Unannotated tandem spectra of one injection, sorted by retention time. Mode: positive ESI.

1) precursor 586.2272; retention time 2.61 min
peaks = {
    147.045: 9,
    174.091: 15,
    175.038: 25,
    200.105: 11,
    207.065: 33,
    208.066: 3,
    218.083: 3,
    218.117: 49,
    219.120: 5,
    228.102: 3,
    261.078: 3,
    327.158: 3,
    329.045: 13,
    336.143: 5,
    380.169: 100,
    381.172: 20,
    382.176: 3,
    586.228: 97
}

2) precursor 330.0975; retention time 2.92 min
peaks = {
    230.049: 3,
    231.056: 3,
    255.060: 3,
    258.042: 6,
    259.046: 24,
    260.098: 3,
    272.098: 3,
    274.073: 14,
    286.037: 14,
    287.043: 37,
    288.050: 5,
    302.069: 9,
    303.070: 3,
    314.068: 3,
    315.074: 20,
    316.078: 3,
    328.165: 21,
    330.098: 100
}

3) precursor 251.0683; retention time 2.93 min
peaks = {
    85.020: 12,
    112.983: 12,
    121.030: 18,
    127.042: 11,
    134.059: 19,
    147.118: 20,
    160.080: 15,
    161.133: 19,
    169.052: 11,
    182.044: 11,
    216.146: 11,
    219.018: 11,
    233.075: 15,
    242.083: 11,
    242.106: 11,
    248.045: 14,
    249.108: 19,
    251.070: 100
}

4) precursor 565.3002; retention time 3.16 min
peaks = {
    127.041: 26,
    133.103: 25,
    150.090: 100,
    151.094: 30,
    161.133: 41,
    163.079: 25,
    175.039: 48,
    176.073: 53,
    189.054: 30,
    201.162: 25,
    207.066: 94,
    243.101: 26,
    256.133: 45,
    261.118: 28,
    272.094: 32,
    445.259: 42,
    449.185: 28,
    563.185: 43
}

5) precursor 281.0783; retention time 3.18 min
peaks = {
    105.037: 17,
    121.031: 32,
    134.021: 23,
    149.061: 25,
    152.147: 17,
    171.079: 30,
    188.100: 19,
    189.094: 29,
    198.104: 23,
    199.073: 16,
    205.054: 17,
    215.101: 25,
    228.066: 32,
    247.131: 16,
    250.062: 22,
    251.107: 16,
    256.056: 20,
    281.081: 100
}

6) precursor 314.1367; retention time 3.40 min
peaks = {
    129.067: 9,
    149.056: 15,
    162.054: 16,
    184.088: 8,
    214.043: 11,
    226.052: 8,
    240.062: 9,
    244.063: 25,
    255.102: 15,
    258.073: 8,
    259.097: 8,
    263.305: 8,
    264.053: 12,
    284.059: 11,
    298.136: 10,
    312.122: 10,
    312.160: 38,
    314.137: 100
}

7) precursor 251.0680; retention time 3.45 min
peaks = {
    105.031: 8,
    119.082: 4,
    120.044: 5,
    121.028: 14,
    122.036: 4,
    122.059: 3,
    133.033: 6,
    149.043: 4,
    158.112: 5,
    164.072: 6,
    166.049: 100,
    167.054: 8,
    187.111: 8,
    195.062: 5,
    215.109: 5,
    234.108: 4,
    235.141: 5,
    251.067: 24
}

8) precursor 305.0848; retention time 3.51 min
peaks = {
    110.976: 9,
    127.043: 7,
    159.044: 7,
    173.061: 10,
    175.039: 10,
    187.043: 7,
    189.055: 25,
    190.059: 8,
    201.057: 13,
    203.069: 7,
    215.071: 8,
    243.103: 100,
    245.046: 7,
    245.082: 9,
    247.091: 6,
    253.086: 7,
    287.077: 11,
    303.182: 8
}

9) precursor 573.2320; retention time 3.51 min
peaks = {
    81.033: 12,
    85.026: 7,
    109.026: 8,
    125.056: 17,
    161.055: 7,
    203.072: 10,
    229.082: 11,
    267.063: 8,
    269.085: 14,
    312.122: 64,
    313.127: 18,
    315.080: 11,
    328.090: 8,
    345.206: 7,
    345.244: 41,
    349.141: 37,
    459.201: 19,
    573.234: 100
}

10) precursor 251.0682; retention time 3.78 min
peaks = {
    86.033: 12,
    95.083: 16,
    105.036: 18,
    132.043: 15,
    138.066: 15,
    157.034: 13,
    157.110: 18,
    173.131: 13,
    174.086: 10,
    177.127: 11,
    201.060: 33,
    204.034: 11,
    206.076: 14,
    212.068: 11,
    218.090: 14,
    232.025: 11,
    232.069: 13,
    251.068: 100
}

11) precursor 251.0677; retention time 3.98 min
peaks = {
    85.062: 11,
    98.976: 11,
    105.035: 11,
    113.101: 13,
    124.991: 6,
    134.057: 11,
    145.090: 14,
    147.021: 8,
    153.057: 11,
    161.128: 11,
    167.085: 11,
    169.077: 8,
    191.146: 13,
    215.078: 11,
    229.086: 9,
    233.110: 12,
    240.023: 7,
    251.068: 100
}

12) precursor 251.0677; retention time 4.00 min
peaks = {
    105.032: 79,
    114.021: 90,
    128.060: 75,
    148.122: 58,
    163.038: 71,
    165.068: 73,
    169.099: 85,
    175.111: 38,
    177.122: 48,
    193.117: 58,
    195.065: 100,
    207.988: 77,
    223.207: 37,
    223.987: 44,
    235.168: 63
}

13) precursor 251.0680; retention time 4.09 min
peaks = {
    110.104: 8,
    111.084: 11,
    113.060: 12,
    119.085: 9,
    120.082: 8,
    137.094: 10,
    139.016: 7,
    149.101: 10,
    166.084: 9,
    170.051: 10,
    194.092: 10,
    195.071: 18,
    200.107: 7,
    213.082: 11,
    214.155: 12,
    217.121: 7,
    232.167: 9,
    251.069: 100
}

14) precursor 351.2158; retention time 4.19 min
peaks = {
    145.043: 2,
    174.097: 2,
    191.057: 2,
    202.087: 2,
    203.068: 2,
    231.094: 4,
    247.085: 3,
    256.073: 2,
    275.078: 3,
    281.072: 3,
    292.222: 2,
    296.010: 2,
    296.089: 2,
    305.084: 3,
    336.060: 2,
    349.145: 11,
    349.200: 14,
    351.216: 100
}

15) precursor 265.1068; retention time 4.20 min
peaks = {
    120.043: 4,
    147.043: 5,
    149.058: 4,
    151.060: 5,
    151.113: 5,
    153.053: 15,
    163.076: 8,
    178.064: 9,
    187.072: 4,
    189.053: 5,
    195.066: 63,
    205.088: 23,
    218.970: 5,
    222.085: 7,
    247.094: 7,
    249.102: 4,
    249.828: 4,
    265.110: 100
}

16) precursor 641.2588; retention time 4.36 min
peaks = {
    132.044: 15,
    134.059: 100,
    194.080: 9,
    244.060: 10,
    272.054: 31,
    283.095: 9,
    354.136: 8,
    355.147: 10,
    372.145: 29,
    373.151: 10,
    516.194: 12,
    534.196: 60,
    535.195: 17,
    535.222: 11,
    581.237: 20,
    582.233: 12,
    638.244: 35,
    639.246: 19
}

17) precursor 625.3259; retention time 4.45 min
peaks = {
    105.034: 4,
    215.132: 5,
    243.099: 23,
    244.103: 5,
    288.087: 6,
    297.112: 4,
    302.175: 4,
    320.179: 5,
    323.089: 6,
    324.160: 100,
    325.162: 21,
    364.148: 5,
    385.129: 4,
    416.226: 4,
    504.284: 4,
    505.274: 5,
    622.018: 7,
    623.246: 4
}

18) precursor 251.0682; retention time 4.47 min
peaks = {
    95.083: 19,
    107.049: 32,
    135.082: 13,
    137.100: 15,
    145.102: 15,
    166.099: 13,
    172.988: 13,
    181.051: 12,
    191.064: 12,
    195.064: 12,
    202.060: 11,
    205.122: 12,
    232.133: 12,
    233.125: 13,
    234.127: 16,
    238.949: 13,
    249.052: 12,
    251.069: 100
}

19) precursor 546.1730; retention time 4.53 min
peaks = {
    136.037: 2,
    244.021: 2,
    245.079: 3,
    259.049: 1,
    265.086: 1,
    267.063: 32,
    268.066: 6,
    269.072: 1,
    285.074: 6,
    287.044: 3,
    288.088: 1,
    302.100: 100,
    303.069: 2,
    303.104: 16,
    304.105: 3,
    487.229: 1,
    543.339: 1
}

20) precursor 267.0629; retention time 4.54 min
peaks = {
    113.056: 2,
    117.090: 2,
    124.019: 4,
    127.111: 2,
    136.038: 4,
    137.019: 3,
    144.088: 3,
    147.061: 2,
    155.050: 2,
    162.101: 3,
    163.109: 3,
    171.080: 2,
    195.061: 2,
    195.103: 2,
    209.187: 3,
    238.153: 3,
    256.087: 2,
    267.065: 100
}

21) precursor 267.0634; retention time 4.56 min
peaks = {
    96.091: 11,
    101.058: 14,
    105.068: 26,
    106.071: 14,
    109.100: 11,
    121.099: 10,
    132.999: 11,
    148.078: 13,
    167.089: 14,
    173.096: 12,
    203.182: 13,
    206.031: 11,
    221.135: 12,
    234.054: 13,
    236.088: 10,
    250.168: 11,
    265.164: 22,
    267.064: 100
}

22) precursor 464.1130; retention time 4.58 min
peaks = {
    221.061: 1,
    249.055: 1,
    305.043: 3,
    376.096: 1,
    404.094: 5,
    405.094: 3,
    406.101: 1,
    418.108: 1,
    419.079: 5,
    420.087: 1,
    432.087: 16,
    433.091: 9,
    434.099: 4,
    435.109: 1,
    446.105: 1,
    447.110: 2,
    448.113: 1,
    464.113: 100
}

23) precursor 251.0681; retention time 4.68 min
peaks = {
    105.031: 8,
    144.084: 11,
    157.102: 4,
    159.080: 4,
    166.084: 6,
    175.040: 4,
    176.042: 4,
    177.045: 3,
    189.088: 4,
    195.066: 3,
    219.052: 4,
    220.962: 6,
    233.131: 5,
    234.087: 5,
    235.130: 4,
    240.053: 6,
    249.137: 4,
    251.070: 100
}

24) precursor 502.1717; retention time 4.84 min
peaks = {
    189.053: 5,
    229.086: 5,
    244.062: 7,
    259.103: 6,
    272.059: 12,
    273.066: 15,
    274.069: 11,
    284.055: 6,
    310.073: 20,
    311.073: 6,
    322.103: 5,
    325.094: 4,
    340.120: 100,
    341.120: 22,
    355.222: 4,
    486.159: 25,
    487.154: 5,
    502.171: 67
}

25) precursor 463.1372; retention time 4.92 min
peaks = {
    107.082: 2,
    145.131: 2,
    172.088: 3,
    173.092: 3,
    175.042: 2,
    181.062: 2,
    197.095: 3,
    217.037: 2,
    232.092: 2,
    340.102: 2,
    413.092: 2,
    429.093: 3,
    439.231: 2,
    443.282: 2,
    445.127: 38,
    446.130: 8,
    461.193: 3,
    463.137: 100
}

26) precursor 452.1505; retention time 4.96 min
peaks = {
    134.059: 2,
    161.058: 3,
    189.057: 3,
    203.074: 2,
    215.106: 4,
    293.081: 8,
    294.085: 2,
    345.225: 2,
    377.108: 2,
    390.117: 3,
    402.110: 4,
    404.125: 2,
    411.218: 2,
    420.124: 21,
    421.128: 8,
    422.135: 2,
    435.152: 10,
    452.149: 100
}

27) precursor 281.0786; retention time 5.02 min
peaks = {
    102.089: 2,
    115.055: 3,
    121.026: 3,
    129.070: 2,
    187.053: 2,
    188.123: 2,
    208.107: 2,
    213.042: 2,
    218.093: 2,
    219.099: 2,
    220.117: 2,
    236.155: 2,
    239.110: 4,
    251.106: 2,
    259.109: 2,
    279.116: 2,
    279.208: 4,
    281.080: 100
}

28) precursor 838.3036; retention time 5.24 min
peaks = {
    258.073: 2,
    269.069: 2,
    287.081: 4,
    302.102: 21,
    303.105: 5,
    320.184: 2,
    321.147: 2,
    322.143: 100,
    323.144: 21,
    324.085: 67,
    324.144: 2,
    325.088: 21,
    329.160: 2,
    537.209: 50,
    538.213: 16,
    539.209: 4,
    555.223: 3,
    835.343: 2
}

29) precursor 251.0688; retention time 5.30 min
peaks = {
    152.068: 1,
    251.070: 100
}

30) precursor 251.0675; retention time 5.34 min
peaks = {
    134.059: 1,
    251.068: 100
}

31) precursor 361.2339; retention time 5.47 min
peaks = {
    81.031: 3,
    85.064: 8,
    125.057: 7,
    131.048: 10,
    177.055: 3,
    189.054: 100,
    190.058: 9,
    217.082: 5,
    231.102: 7,
    241.086: 20,
    242.088: 3,
    259.097: 99,
    259.169: 8,
    260.100: 11,
    260.169: 3,
    343.154: 14,
    344.153: 3,
    361.237: 3
}

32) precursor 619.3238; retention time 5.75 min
peaks = {
    175.038: 5,
    187.039: 3,
    196.112: 3,
    203.070: 18,
    245.080: 12,
    259.167: 6,
    272.055: 3,
    274.072: 4,
    281.080: 12,
    323.147: 11,
    333.205: 15,
    334.205: 4,
    335.217: 5,
    361.235: 100,
    362.240: 21,
    363.243: 4,
    365.137: 3,
    616.186: 4
}

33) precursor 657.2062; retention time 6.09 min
peaks = {
    120.045: 66,
    121.029: 34,
    175.039: 31,
    200.108: 100,
    204.102: 54,
    229.088: 36,
    259.098: 63,
    270.075: 35,
    279.078: 29,
    288.082: 49,
    337.142: 99,
    342.130: 52,
    396.183: 67,
    397.122: 40,
    397.269: 31,
    399.118: 52,
    416.119: 79,
    528.663: 35
}

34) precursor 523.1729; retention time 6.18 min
peaks = {
    225.049: 4,
    244.061: 3,
    265.083: 56,
    266.089: 6,
    267.098: 6,
    278.086: 2,
    279.063: 50,
    280.067: 6,
    280.131: 100,
    280.263: 13,
    281.079: 16,
    281.134: 16,
    297.108: 12,
    298.275: 4,
    335.256: 17,
    336.257: 7,
    521.158: 34,
    523.172: 32
}

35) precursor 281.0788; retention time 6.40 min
peaks = {
    109.064: 21,
    116.052: 11,
    133.063: 13,
    134.060: 100,
    135.044: 25,
    137.098: 10,
    159.119: 11,
    189.053: 9,
    194.108: 12,
    196.115: 11,
    206.098: 13,
    220.111: 12,
    221.117: 15,
    224.109: 20,
    229.085: 12,
    236.140: 12,
    238.115: 10,
    266.118: 23
}

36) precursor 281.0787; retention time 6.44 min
peaks = {
    105.069: 9,
    120.042: 10,
    134.059: 11,
    155.009: 9,
    168.083: 17,
    177.035: 9,
    180.079: 17,
    181.086: 18,
    184.086: 8,
    202.041: 11,
    219.053: 9,
    220.118: 12,
    222.041: 9,
    259.041: 9,
    265.067: 9,
    272.066: 20,
    279.189: 10,
    281.081: 100
}

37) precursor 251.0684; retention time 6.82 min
peaks = {
    105.033: 8,
    122.115: 3,
    135.043: 3,
    135.119: 3,
    149.119: 4,
    166.072: 4,
    175.110: 3,
    181.035: 3,
    183.083: 4,
    195.069: 8,
    196.071: 6,
    198.111: 4,
    205.189: 3,
    208.075: 3,
    215.063: 3,
    220.070: 3,
    242.087: 4,
    251.067: 100
}

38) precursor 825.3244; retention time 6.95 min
peaks = {
    189.054: 3,
    251.068: 5,
    257.077: 2,
    265.084: 11,
    266.087: 2,
    313.143: 3,
    352.119: 3,
    354.135: 10,
    355.150: 6,
    356.155: 2,
    357.262: 2,
    471.180: 3,
    472.182: 1,
    493.162: 100,
    494.166: 31,
    495.168: 6,
    509.331: 1,
    512.226: 2
}

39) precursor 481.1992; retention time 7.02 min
peaks = {
    91.054: 4,
    158.060: 9,
    181.088: 8,
    182.096: 5,
    189.054: 8,
    196.112: 14,
    200.108: 100,
    201.111: 10,
    251.070: 47,
    252.072: 7,
    265.083: 17,
    266.157: 5,
    269.080: 9,
    273.104: 9,
    284.167: 4,
    369.107: 5,
    467.363: 4,
    481.200: 78
}

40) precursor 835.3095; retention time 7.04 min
peaks = {
    189.055: 1,
    243.103: 1,
    251.070: 4,
    252.073: 2,
    265.085: 13,
    266.085: 2,
    338.103: 1,
    365.136: 5,
    367.119: 2,
    368.148: 7,
    369.155: 1,
    471.177: 4,
    490.153: 2,
    493.163: 100,
    494.167: 29,
    495.170: 9,
    496.143: 2,
    509.325: 2
}

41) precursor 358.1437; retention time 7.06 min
peaks = {
    91.053: 56,
    130.066: 23,
    134.060: 12,
    135.045: 12,
    217.089: 10,
    218.097: 33,
    219.096: 10,
    226.086: 24,
    229.084: 12,
    236.109: 44,
    237.115: 10,
    238.127: 11,
    256.132: 100,
    257.137: 17,
    300.087: 12,
    340.296: 8,
    356.154: 18,
    356.184: 16
}

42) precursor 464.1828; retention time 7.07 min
peaks = {
    134.058: 2,
    145.099: 2,
    189.167: 2,
    198.089: 1,
    206.067: 2,
    213.051: 2,
    217.080: 2,
    222.088: 20,
    223.094: 4,
    229.079: 2,
    240.101: 3,
    265.083: 100,
    266.087: 27,
    267.089: 4,
    273.064: 2,
    288.089: 4,
    461.229: 2,
    464.183: 69
}

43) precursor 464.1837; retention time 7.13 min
peaks = {
    131.070: 2,
    145.103: 2,
    180.066: 2,
    200.106: 9,
    201.107: 3,
    213.060: 2,
    222.091: 20,
    223.089: 4,
    240.099: 5,
    243.103: 4,
    259.096: 3,
    265.084: 88,
    266.085: 13,
    288.088: 6,
    382.108: 5,
    383.112: 4,
    462.245: 3,
    464.182: 100
}

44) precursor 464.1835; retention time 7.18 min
peaks = {
    109.102: 3,
    147.115: 4,
    159.032: 4,
    171.117: 4,
    222.091: 15,
    229.087: 6,
    265.084: 100,
    266.086: 17,
    273.060: 14,
    274.066: 5,
    288.085: 35,
    289.091: 6,
    299.170: 5,
    384.210: 4,
    412.226: 4,
    439.174: 4,
    457.193: 13,
    464.185: 88
}

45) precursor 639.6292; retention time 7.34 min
peaks = {
    81.052: 13,
    111.071: 9,
    147.155: 1,
    163.192: 2,
    169.128: 4,
    203.233: 1,
    243.237: 20,
    244.240: 3,
    331.313: 100,
    332.316: 22,
    333.319: 2
}

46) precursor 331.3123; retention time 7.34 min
peaks = {
    81.052: 100,
    81.091: 8,
    95.110: 6,
    107.113: 10,
    109.130: 5,
    111.071: 65,
    119.117: 8,
    121.135: 5,
    129.086: 5,
    135.151: 8,
    147.155: 6,
    163.193: 19,
    169.128: 8,
    203.232: 8,
    243.237: 98,
    244.241: 13,
    261.253: 5,
    331.314: 35
}

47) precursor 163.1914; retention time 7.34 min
peaks = {
    79.075: 4,
    81.091: 30,
    82.094: 1,
    83.108: 1,
    91.079: 2,
    93.094: 3,
    95.110: 6,
    107.114: 62,
    108.117: 4,
    119.091: 1,
    121.133: 5,
    135.154: 1,
    163.192: 100
}

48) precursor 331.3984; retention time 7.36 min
peaks = {
    81.074: 63,
    81.112: 6,
    82.077: 3,
    107.142: 7,
    111.100: 66,
    112.103: 4,
    119.148: 4,
    121.165: 3,
    129.119: 5,
    145.095: 2,
    147.195: 4,
    169.171: 6,
    243.300: 100,
    244.304: 14,
    261.318: 8,
    329.309: 4,
    329.338: 5,
    331.398: 33
}

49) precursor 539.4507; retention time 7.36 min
peaks = {
    189.153: 2,
    225.169: 1,
    227.151: 2,
    251.204: 1,
    265.223: 4,
    267.203: 40,
    268.207: 8,
    281.223: 2,
    284.214: 2,
    295.250: 12,
    296.251: 2,
    321.279: 7,
    322.278: 2,
    339.299: 1,
    521.427: 1,
    536.551: 1,
    537.564: 2,
    539.451: 100
}

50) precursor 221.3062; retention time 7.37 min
peaks = {
    81.112: 58,
    93.117: 11,
    107.142: 63,
    119.149: 99,
    120.152: 27,
    121.164: 100,
    133.170: 43,
    138.114: 13,
    140.036: 11,
    145.181: 29,
    147.193: 80,
    148.197: 27,
    159.202: 11,
    161.181: 25,
    174.161: 11,
    204.173: 11,
    206.206: 12,
    207.120: 10
}

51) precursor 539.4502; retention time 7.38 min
peaks = {
    161.144: 5,
    179.125: 4,
    189.154: 11,
    227.150: 5,
    265.222: 5,
    267.203: 50,
    268.208: 8,
    281.221: 6,
    283.281: 6,
    284.217: 4,
    295.249: 13,
    321.279: 6,
    322.279: 5,
    341.353: 8,
    393.411: 4,
    421.418: 5,
    439.443: 5,
    539.451: 100
}

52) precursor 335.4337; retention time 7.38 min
peaks = {
    79.096: 48,
    81.112: 100,
    91.102: 44,
    93.119: 48,
    94.123: 27,
    107.141: 64,
    119.149: 34,
    120.152: 23,
    121.163: 62,
    131.155: 51,
    135.150: 33,
    145.175: 24,
    159.114: 29,
    159.199: 45,
    272.290: 46,
    285.309: 21,
    303.248: 23,
    323.359: 21
}

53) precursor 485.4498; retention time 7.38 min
peaks = {
    131.117: 24,
    149.075: 10,
    159.127: 4,
    189.154: 100,
    190.158: 15,
    203.176: 29,
    204.181: 4,
    229.205: 4,
    255.235: 5,
    259.232: 4,
    269.261: 5,
    283.282: 23,
    284.284: 5,
    295.288: 4,
    309.311: 5,
    377.299: 7,
    483.502: 26,
    485.451: 34
}

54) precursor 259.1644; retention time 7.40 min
peaks = {
    161.101: 3,
    177.101: 2,
    189.105: 17,
    201.107: 4,
    202.078: 3,
    202.140: 2,
    203.124: 2,
    205.103: 15,
    213.110: 3,
    217.107: 9,
    217.144: 3,
    227.128: 6,
    229.108: 25,
    230.113: 3,
    231.126: 2,
    243.128: 2,
    244.136: 5,
    259.165: 100
}

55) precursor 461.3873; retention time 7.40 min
peaks = {
    81.091: 3,
    93.094: 3,
    95.110: 6,
    109.128: 3,
    121.059: 3,
    121.132: 3,
    127.048: 5,
    155.049: 2,
    166.095: 6,
    183.090: 7,
    201.105: 6,
    229.147: 3,
    261.289: 4,
    335.346: 100,
    336.350: 17,
    337.353: 4,
    459.335: 20,
    459.448: 5
}

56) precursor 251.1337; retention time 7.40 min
peaks = {
    81.090: 7,
    105.061: 13,
    107.118: 7,
    118.953: 8,
    127.042: 6,
    131.120: 7,
    136.965: 10,
    154.984: 12,
    169.001: 5,
    183.018: 12,
    195.117: 10,
    201.038: 17,
    204.122: 6,
    204.201: 6,
    219.054: 7,
    234.191: 6,
    235.201: 7,
    251.133: 100
}

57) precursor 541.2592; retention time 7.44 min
peaks = {
    171.081: 22,
    189.055: 43,
    203.070: 25,
    244.058: 21,
    255.097: 24,
    256.133: 48,
    281.079: 100,
    283.132: 37,
    299.089: 21,
    307.134: 29,
    313.145: 34,
    321.116: 25,
    439.193: 50,
    440.196: 19,
    539.165: 46,
    539.218: 28,
    539.272: 37,
    539.324: 88
}

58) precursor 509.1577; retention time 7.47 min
peaks = {
    189.053: 16,
    195.067: 22,
    229.083: 8,
    251.070: 43,
    255.231: 12,
    264.141: 29,
    265.085: 31,
    265.146: 8,
    266.159: 12,
    269.078: 9,
    281.080: 87,
    282.082: 14,
    299.084: 13,
    321.106: 12,
    438.118: 9,
    507.177: 16,
    507.244: 9,
    509.158: 100
}

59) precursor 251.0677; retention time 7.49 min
peaks = {
    81.071: 16,
    127.011: 12,
    145.102: 10,
    147.115: 17,
    154.045: 12,
    159.032: 21,
    163.023: 12,
    172.066: 10,
    177.050: 12,
    186.961: 13,
    191.177: 15,
    194.069: 13,
    195.056: 14,
    206.075: 13,
    219.054: 11,
    237.069: 17,
    248.102: 12,
    251.070: 100
}

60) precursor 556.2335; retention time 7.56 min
peaks = {
    256.061: 28,
    257.069: 5,
    272.055: 7,
    284.055: 27,
    285.057: 4,
    286.072: 5,
    312.124: 20,
    315.075: 5,
    316.082: 5,
    330.097: 18,
    331.224: 5,
    337.105: 5,
    340.118: 30,
    341.123: 6,
    500.174: 5,
    501.170: 5,
    553.336: 6,
    556.234: 100
}

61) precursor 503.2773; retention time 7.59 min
peaks = {
    189.055: 3,
    243.097: 1,
    258.081: 2,
    259.096: 2,
    260.100: 1,
    264.142: 1,
    265.084: 13,
    286.070: 1,
    377.102: 3,
    427.223: 2,
    445.234: 4,
    446.241: 1,
    485.198: 3,
    485.265: 3,
    486.269: 2,
    501.192: 1,
    501.277: 1,
    503.277: 100
}

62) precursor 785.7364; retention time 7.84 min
peaks = {
    81.092: 11,
    141.061: 45,
    159.075: 33,
    163.192: 15,
    177.092: 26,
    203.233: 15,
    217.134: 17,
    235.151: 13,
    243.161: 10,
    261.171: 10,
    279.188: 9,
    319.230: 15,
    361.303: 33,
    379.318: 100,
    380.325: 18,
    461.415: 15,
    463.402: 13,
    481.416: 17
}

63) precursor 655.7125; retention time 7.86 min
peaks = {
    81.075: 19,
    107.143: 5,
    125.124: 21,
    141.098: 3,
    147.195: 3,
    159.118: 3,
    183.198: 4,
    243.303: 36,
    244.307: 7,
    327.336: 3,
    333.289: 13,
    345.426: 100,
    346.430: 22,
    349.329: 10,
    379.421: 3,
    451.385: 5,
    469.405: 9,
    487.426: 7
}

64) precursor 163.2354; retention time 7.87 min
peaks = {
    79.096: 9,
    81.113: 49,
    82.117: 2,
    91.103: 2,
    93.119: 8,
    105.126: 1,
    107.143: 100,
    108.146: 5
}

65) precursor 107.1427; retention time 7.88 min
peaks = {
    77.083: 1,
    79.096: 33,
    80.101: 2,
    91.103: 14,
    105.126: 6,
    107.143: 100
}

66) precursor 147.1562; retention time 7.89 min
peaks = {
    79.075: 1,
    91.079: 3,
    92.083: 1,
    104.086: 1,
    105.098: 19,
    107.114: 4,
    109.097: 1,
    115.084: 2,
    116.092: 1,
    117.101: 1,
    118.101: 1,
    119.117: 28,
    120.126: 1,
    129.104: 1,
    131.122: 1,
    132.128: 1,
    145.141: 1,
    147.156: 100
}

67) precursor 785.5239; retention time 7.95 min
peaks = {
    121.101: 6,
    163.149: 11,
    183.041: 9,
    310.109: 5,
    313.145: 6,
    327.158: 9,
    337.272: 100,
    338.278: 22,
    379.217: 5,
    399.189: 9,
    427.189: 13,
    441.204: 16,
    442.204: 8,
    445.273: 5,
    459.214: 30,
    460.219: 12,
    463.286: 8,
    768.321: 7
}

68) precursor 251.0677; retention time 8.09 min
peaks = {
    81.067: 5,
    127.005: 5,
    136.925: 8,
    137.098: 5,
    168.038: 5,
    175.112: 10,
    178.048: 5,
    180.078: 9,
    190.967: 6,
    193.078: 5,
    193.119: 5,
    195.066: 13,
    206.118: 5,
    206.985: 5,
    209.079: 5,
    238.947: 7,
    249.112: 9,
    251.068: 100
}

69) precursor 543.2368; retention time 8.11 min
peaks = {
    131.050: 4,
    159.042: 4,
    175.039: 13,
    187.039: 92,
    188.042: 12,
    189.053: 7,
    203.069: 86,
    204.074: 16,
    243.102: 71,
    244.106: 16,
    245.082: 26,
    246.086: 6,
    281.081: 3,
    299.165: 100,
    300.168: 22,
    301.175: 3,
    540.223: 5,
    541.215: 3
}

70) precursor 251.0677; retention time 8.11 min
peaks = {
    98.977: 13,
    122.108: 10,
    129.068: 8,
    130.067: 12,
    147.128: 8,
    164.957: 9,
    166.086: 13,
    167.091: 17,
    194.093: 25,
    195.068: 9,
    196.087: 9,
    205.122: 9,
    209.123: 16,
    221.119: 8,
    234.136: 12,
    237.106: 9,
    242.087: 15,
    251.070: 100
}

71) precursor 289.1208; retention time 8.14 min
peaks = {
    143.062: 9,
    219.091: 25,
    220.095: 4,
    229.085: 11,
    231.089: 11,
    232.098: 25,
    246.104: 4,
    247.085: 32,
    248.094: 100,
    249.099: 9,
    251.069: 11,
    259.085: 4,
    266.072: 10,
    269.078: 6,
    273.059: 5,
    274.065: 4,
    275.073: 7,
    289.121: 62
}

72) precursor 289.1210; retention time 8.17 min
peaks = {
    87.045: 16,
    134.060: 39,
    201.058: 18,
    219.089: 31,
    229.089: 94,
    246.104: 26,
    247.085: 28,
    247.895: 17,
    248.093: 100,
    249.095: 26,
    251.068: 98,
    257.070: 19,
    266.069: 35,
    269.081: 21,
    273.061: 24,
    274.059: 16,
    275.064: 23,
    289.117: 62
}

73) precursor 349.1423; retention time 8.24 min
peaks = {
    134.024: 4,
    158.057: 4,
    199.150: 4,
    213.020: 4,
    248.052: 4,
    257.064: 4,
    265.101: 5,
    300.988: 4,
    304.057: 4,
    308.750: 5,
    323.059: 4,
    329.131: 5,
    329.300: 5,
    329.656: 4,
    338.136: 5,
    347.130: 8,
    347.249: 6,
    349.145: 100
}

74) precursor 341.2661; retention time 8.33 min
peaks = {
    95.018: 2,
    105.070: 3,
    109.102: 2,
    127.058: 2,
    133.098: 4,
    135.044: 4,
    145.100: 2,
    147.117: 2,
    161.133: 4,
    163.146: 3,
    173.132: 3,
    211.152: 3,
    245.077: 3,
    293.215: 3,
    297.186: 2,
    321.242: 3,
    327.240: 2,
    341.266: 100
}

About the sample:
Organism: Citrus sinensis
Mass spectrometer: maXis 4G
Preparation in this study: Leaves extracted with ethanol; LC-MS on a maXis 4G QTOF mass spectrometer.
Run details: material: leaf; extract: ethanol; method: maXis 4G LC-MS
Study: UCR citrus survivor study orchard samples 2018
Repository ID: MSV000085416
